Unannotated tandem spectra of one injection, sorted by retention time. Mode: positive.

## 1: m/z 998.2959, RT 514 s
167.0339/5
223.0455/14
224.0451/5
225.0241/5
281.0382/8
284.9962/13
297.0704/9
299.0495/34
300.0509/9
301.0489/6
341.0078/10
355.0599/100
356.0623/35
357.0584/19
358.0581/6
359.0199/37
360.0216/12
361.0166/5
371.0921/42
372.0920/14
373.0778/9
415.0310/6
429.0818/35
430.0850/11
431.0804/12
445.1139/17
447.1110/5
503.0993/6

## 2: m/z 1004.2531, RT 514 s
223.0455/11
239.0802/5
281.0377/7
284.9956/9
285.9961/6
299.0499/25
300.0500/13
301.0459/10
355.0594/48
356.0618/39
357.0592/36
358.0592/9
359.0194/19
360.0180/11
361.0170/13
362.0175/6
371.0907/21
372.0905/13
373.0910/15
374.0905/5
429.0833/14
430.0836/12
431.0818/19
432.0829/7
445.1128/8
446.1195/4
447.1154/7
1004.2513/100

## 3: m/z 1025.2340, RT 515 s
211.0004/2
359.0437/4
433.0701/10
434.0653/4
467.0979/32
468.0974/13
469.0936/6
507.0916/24
508.0922/10
509.0902/7
541.1196/100
542.1186/50
543.1169/36
544.1151/10
545.1176/5
581.1127/10
582.1146/6
583.1080/3
615.1381/25
616.1420/16
617.1373/11
618.1346/4
689.1567/4
690.1529/3
691.1689/2
1022.2335/5
1023.2263/4

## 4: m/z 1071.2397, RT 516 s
433.0681/13
434.0680/4
467.0975/27
468.1017/11
469.0977/7
507.0910/37
508.0913/14
509.0931/10
541.1195/100
542.1204/50
543.1180/36
544.1178/10
545.1158/3
581.1127/14
582.1124/6
583.1152/5
615.1393/32
616.1406/15
617.1375/11
618.1374/5
689.1626/4
690.1663/4
1003.2514/72
1004.2534/67
1005.2521/61
1006.2507/38
1007.2534/13
1008.2421/6

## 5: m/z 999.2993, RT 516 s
149.0197/6
167.0321/5
223.0460/12
225.0273/5
239.0785/6
281.0382/8
284.9963/17
297.0681/6
299.0498/37
300.0509/8
301.0488/6
341.0085/10
355.0615/100
356.0620/34
357.0592/18
358.0599/5
359.0191/35
360.0189/10
361.0205/7
371.0933/42
372.0949/11
373.0884/11
429.0832/29
430.0829/13
431.0825/9
445.1149/13
446.1186/6
503.1049/5

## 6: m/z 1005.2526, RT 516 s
225.0385/2
239.0766/2
281.0380/2
284.9931/2
285.9972/3
299.0510/8
300.0482/4
301.0461/4
355.0612/14
356.0625/10
357.0572/15
358.0615/7
359.0194/5
359.0573/4
360.0205/4
361.0191/5
371.0934/4
372.0946/6
373.0893/6
374.0876/3
375.0865/2
429.0838/3
430.0858/4
431.0835/5
432.0782/5
447.1136/3
1003.2531/100
1005.2515/72

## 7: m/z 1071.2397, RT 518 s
359.0466/3
433.0698/12
434.0694/4
467.0994/26
468.0987/8
469.0902/4
507.0905/34
508.0929/14
509.0927/8
541.1193/100
542.1199/38
543.1185/33
544.1214/9
545.1085/3
581.1119/10
582.1168/6
615.1388/22
616.1428/14
617.1389/9
618.1351/5
689.1551/3
690.1630/4
1003.2505/60
1004.2505/54
1005.2471/60
1006.2527/29
1007.2485/11
1008.2482/6

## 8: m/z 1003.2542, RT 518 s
167.0347/9
223.0448/9
225.0253/8
283.0379/5
284.9958/11
286.9896/5
299.0491/26
300.0514/16
301.0457/10
341.0084/7
355.0602/73
356.0621/49
357.0573/34
358.0590/10
359.0193/36
360.0196/20
361.0191/13
371.0909/23
372.0952/18
373.0874/23
374.0849/7
429.0812/24
430.0839/10
431.0833/16
432.0773/7
445.1129/6
446.1117/8
1003.2530/100

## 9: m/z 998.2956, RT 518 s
149.0203/6
167.0326/4
223.0465/13
225.0264/9
239.0783/5
281.0371/6
284.9973/16
286.9935/4
297.0714/5
299.0493/26
300.0517/10
303.0147/5
341.0043/8
355.0607/100
356.0617/26
357.0580/23
359.0203/27
360.0192/9
361.0143/6
371.0919/31
372.0933/9
373.0818/9
415.0292/4
429.0801/32
430.0838/13
431.0823/12
445.1171/12
446.1124/5

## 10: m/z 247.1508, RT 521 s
65.9988/3
83.0276/3
107.0298/5
124.0597/100
125.0639/7
148.0622/23
165.0908/11

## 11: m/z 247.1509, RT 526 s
83.0266/2
107.0305/9
124.0595/100
125.0626/5
148.0630/24
165.0923/12
189.0958/3

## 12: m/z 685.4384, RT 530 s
73.0121/1
147.0402/1
149.0202/2
167.0334/2
221.0654/2
225.0257/4
226.0261/1
226.9337/1
239.0784/5
240.0796/1
281.0385/1
284.9965/2
299.0496/3
300.0499/1
341.0079/4
342.0074/1
355.0611/6
356.0624/2
357.0576/1
359.0200/12
360.0209/3
361.0175/2
400.9773/1
418.9895/2
429.0827/6
430.0837/2
431.0797/1
685.4374/100

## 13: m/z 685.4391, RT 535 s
73.0117/1
147.0402/1
149.0210/1
158.9405/1
167.0323/1
221.0680/1
225.0259/2
226.9345/1
239.0784/2
240.0772/1
281.0404/1
284.9960/1
297.2664/1
299.0505/1
311.2815/1
341.0067/1
343.0019/1
355.0610/2
357.0585/1
359.0200/4
360.0208/1
361.0189/1
429.0821/2
430.0842/1
431.0830/1
685.4383/100

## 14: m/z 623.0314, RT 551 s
172.9576/6
175.9325/7
200.9317/28
214.9502/15
216.9022/7
269.9218/9
287.9377/6
289.9268/12
329.9464/8
331.9446/16
351.9484/12
391.9651/6
393.9615/22
395.9627/7
411.9706/9
413.9786/12
415.9677/17
416.9519/6
455.9839/23
457.9775/12
475.9896/27
477.9832/43
540.0028/100
541.0122/12
558.0182/34
620.4330/6
621.4171/10
623.0315/80

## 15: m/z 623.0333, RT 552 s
90.9435/5
184.8668/12
200.9332/18
214.9504/8
226.9339/9
243.9237/5
269.9231/7
289.9321/7
290.9126/6
291.9265/6
329.9482/6
331.9498/8
333.9393/8
349.9522/5
351.9513/9
353.9464/6
373.9593/5
393.9615/17
413.9705/15
415.9643/13
455.9797/16
457.9837/7
475.9885/21
477.9846/34
540.0035/100
558.0159/28
559.0194/6
623.0302/66

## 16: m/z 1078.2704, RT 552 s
172.9587/3
200.9323/4
226.9378/11
239.0737/3
240.9514/10
257.9379/3
299.0493/3
355.0613/14
356.0602/3
357.0554/6
358.0543/4
359.0266/4
371.0974/4
373.0893/5
420.8747/3
431.0808/5
943.2310/4
944.2506/5
945.2347/6
946.2361/4
1078.2749/100

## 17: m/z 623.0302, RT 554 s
64.9424/5
90.9440/7
158.9411/7
184.8683/11
200.9321/38
214.9490/18
226.9340/10
243.9281/6
252.8586/7
287.9329/9
289.9316/6
290.9130/6
331.9418/16
333.9412/6
351.9497/13
373.9606/7
391.9724/5
393.9608/21
395.9583/6
413.9735/15
415.9658/16
455.9810/22
475.9875/21
477.9859/39
540.0039/100
541.0075/7
558.0139/31
623.0308/99

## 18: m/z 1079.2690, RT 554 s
158.9420/7
172.9577/6
200.9334/8
226.9321/19
240.9522/8
332.8203/4
355.0660/2
356.0606/2
376.9326/2
456.8290/4
472.8935/2
500.9283/2
943.2506/3
944.2264/3
945.2363/3
1077.2715/100
1079.2700/85

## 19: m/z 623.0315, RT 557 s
90.9455/6
125.9671/6
158.9397/11
172.9582/5
200.9322/13
214.9489/13
216.9042/10
226.9337/20
269.9248/5
289.9326/8
290.9183/4
331.9443/12
333.9444/4
350.9358/4
351.9493/12
353.9495/4
393.9643/22
395.9610/4
413.9692/11
415.9673/15
455.9834/17
457.9795/9
475.9867/16
477.9857/31
540.0035/100
541.0069/9
558.0140/27
623.0330/69

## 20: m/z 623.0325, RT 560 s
200.9333/5
226.9338/5
269.9226/5
287.9336/6
289.9297/6
291.9239/5
311.9344/4
331.9441/12
351.9539/9
373.9591/4
393.9628/26
413.9709/13
415.9651/14
455.9830/20
457.9823/4
475.9889/20
477.9866/31
478.9873/5
540.0043/100
541.0038/11
558.0153/29
559.0192/4
623.0323/95

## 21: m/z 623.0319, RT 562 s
287.9348/6
289.9309/6
290.9132/6
309.9408/4
329.9471/5
331.9437/12
333.9395/5
349.9580/5
351.9509/11
353.9445/4
373.9577/7
393.9629/26
413.9713/12
415.9666/12
455.9850/21
457.9781/8
475.9889/23
477.9840/37
478.9853/4
540.0037/100
541.0068/8
558.0142/30
623.0323/95

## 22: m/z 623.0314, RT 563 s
269.9218/5
274.9182/4
287.9344/4
289.9298/7
290.9145/4
291.9265/4
309.9396/4
329.9486/6
331.9430/13
333.9411/4
351.9493/9
352.9345/4
353.9436/5
373.9559/6
393.9627/28
395.9576/5
413.9694/16
415.9660/13
455.9833/24
457.9779/8
475.9885/27
477.9837/43
478.9868/4
540.0026/100
541.0075/9
558.0132/32
559.0178/4
623.0306/81

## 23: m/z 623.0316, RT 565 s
125.9644/6
204.9549/4
269.9221/6
287.9349/5
289.9299/10
290.9127/4
291.9267/4
292.9100/4
311.9348/4
329.9475/5
331.9430/16
333.9392/5
349.9545/4
351.9504/10
353.9462/5
373.9560/6
393.9633/24
395.9595/4
413.9699/18
415.9682/13
455.9819/21
457.9771/6
475.9896/25
477.9853/38
540.0030/100
541.0053/9
558.0153/35
623.0321/87

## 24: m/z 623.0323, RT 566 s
269.9223/4
287.9339/4
289.9294/7
290.9137/5
291.9263/4
311.9345/4
329.9477/4
331.9435/11
333.9394/5
351.9502/9
353.9442/5
393.9627/19
395.9562/4
413.9707/16
415.9662/13
455.9825/18
457.9781/7
475.9891/24
477.9845/39
540.0034/100
541.0051/10
558.0154/31
623.0315/89

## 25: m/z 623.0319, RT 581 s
125.9638/4
245.9212/3
269.9225/5
287.9341/6
289.9298/6
290.9146/4
291.9253/4
311.9371/4
329.9471/5
331.9433/13
333.9379/4
351.9506/9
353.9463/4
373.9561/5
391.9677/4
393.9636/28
395.9579/4
413.9702/15
415.9662/13
416.9523/4
455.9825/21
457.9781/7
475.9889/25
477.9847/37
540.0038/100
541.0051/9
558.0139/30
623.0312/79

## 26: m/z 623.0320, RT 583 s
125.9639/5
269.9223/6
287.9337/4
289.9293/8
290.9149/6
291.9257/5
311.9356/4
329.9496/4
331.9437/12
333.9395/4
351.9501/11
353.9459/5
373.9561/5
391.9683/4
393.9630/26
395.9597/4
413.9702/16
415.9656/15
455.9816/20
457.9782/7
475.9897/23
477.9852/42
478.9849/4
540.0037/100
541.0075/9
558.0152/35
623.0317/93

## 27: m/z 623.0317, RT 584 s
125.9651/5
269.9230/5
287.9351/5
289.9303/8
290.9150/5
291.9266/5
311.9357/4
329.9481/4
331.9435/14
333.9394/4
351.9509/9
352.9355/4
353.9471/5
373.9554/5
391.9677/4
393.9626/26
395.9583/5
413.9707/16
415.9657/13
455.9828/20
457.9784/7
475.9886/24
477.9852/40
478.9827/4
540.0037/100
541.0059/10
558.0148/33
623.0310/83

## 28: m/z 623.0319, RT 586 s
125.9649/4
269.9229/5
287.9348/5
289.9305/9
290.9147/5
291.9260/4
309.9403/4
311.9350/4
329.9486/4
331.9431/14
333.9385/4
351.9503/10
352.9346/4
353.9462/5
373.9564/4
393.9635/26
395.9601/5
413.9699/17
415.9668/14
455.9826/19
457.9785/7
475.9887/23
477.9850/39
478.9822/4
540.0036/100
541.0059/9
558.0143/33
623.0315/88

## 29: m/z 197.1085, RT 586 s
70.0301/19
70.9218/9
72.9025/35
90.9150/9
98.0286/14
98.9454/17
106.9785/6
111.9556/10
114.9200/14
116.9431/5
118.9800/4
124.0847/19
124.9923/16
132.9318/100
133.9342/5
134.9323/5
134.9757/4
136.9924/5
141.1128/11
142.9283/26
150.9438/70
153.0412/8
154.0499/29
155.9485/13
168.9575/14
169.1100/11
173.9602/15
197.1091/18

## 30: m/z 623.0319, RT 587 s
125.9643/4
269.9228/5
287.9353/6
289.9298/8
290.9162/4
291.9262/4
311.9365/4
329.9489/5
331.9429/13
333.9391/5
351.9503/10
352.9341/4
353.9456/5
373.9558/5
391.9677/4
393.9631/25
395.9603/5
413.9709/15
415.9658/14
455.9831/22
457.9787/6
475.9889/25
477.9846/39
478.9830/4
540.0041/100
541.0057/9
558.0152/36
623.0319/84

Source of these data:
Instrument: impact HD
Run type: pooled QC
Data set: Human Skin Microbiome Isolates
